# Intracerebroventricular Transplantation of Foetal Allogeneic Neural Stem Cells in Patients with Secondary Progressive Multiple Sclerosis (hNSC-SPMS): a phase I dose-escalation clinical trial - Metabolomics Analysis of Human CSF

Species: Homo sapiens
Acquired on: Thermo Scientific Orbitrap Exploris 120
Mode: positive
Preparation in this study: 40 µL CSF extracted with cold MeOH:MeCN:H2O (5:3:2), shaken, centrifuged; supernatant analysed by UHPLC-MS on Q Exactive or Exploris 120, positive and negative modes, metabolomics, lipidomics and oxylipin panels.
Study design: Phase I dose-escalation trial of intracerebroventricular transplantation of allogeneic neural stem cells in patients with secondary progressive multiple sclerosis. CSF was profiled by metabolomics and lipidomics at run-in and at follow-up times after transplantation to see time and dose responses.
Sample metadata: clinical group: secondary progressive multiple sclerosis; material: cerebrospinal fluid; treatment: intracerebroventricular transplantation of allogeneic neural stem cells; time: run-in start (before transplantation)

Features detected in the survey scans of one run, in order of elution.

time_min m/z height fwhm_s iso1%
3.82 108.023 6.5e5 6 -
3.82 172.006 6.5e5 5 -
3.82 97.969 5.4e5 3 -
3.82 169.977 4.7e5 4 -
3.82 108.015 4.1e5 2 -
3.82 115.516 4.1e5 1 -
3.82 122.964 3.7e5 4 -
3.82 201.991 3.6e5 4 -
3.82 155.987 3.5e5 4 -
3.82 104.008 3.4e5 2 -
3.82 140.951 3.3e5 5 -
3.82 131.022 3.2e5 4 -
3.82 340.905 3.0e5 2 -
3.82 119.514 2.8e5 4 -
3.82 224.989 2.8e5 5 -
3.82 313.929 2.7e5 4 -
3.82 333.548 2.5e5 3 -
3.82 272.914 2.5e5 2 -
3.82 405.824 2.3e5 3 -
3.82 239.237 2.1e5 8 -
3.82 261.465 2.1e5 5 -
3.82 130.958 1.9e5 4 -
3.82 107.518 1.9e5 4 -
3.82 147.971 1.8e5 3 -
3.82 254.645 1.5e5 5 -
3.82 341.924 1.4e5 1 -
3.82 120.013 1.3e5 4 -
3.82 131.032 1.2e5 3 -
3.82 600.698 1.0e5 1 -
3.83 178.991 7.1e5 6 -
3.83 196.017 6.6e5 4 -
3.83 142.959 6.0e5 4 -
3.83 203.022 5.6e5 4 -
3.83 165.983 4.2e5 5 -
3.83 157.974 3.9e5 4 -
3.83 117.960 3.7e5 3 -
3.83 333.047 3.6e5 3 -
3.83 297.880 3.2e5 2 -
3.83 131.023 3.2e5 3 -
3.83 667.177 3.0e5 8 -
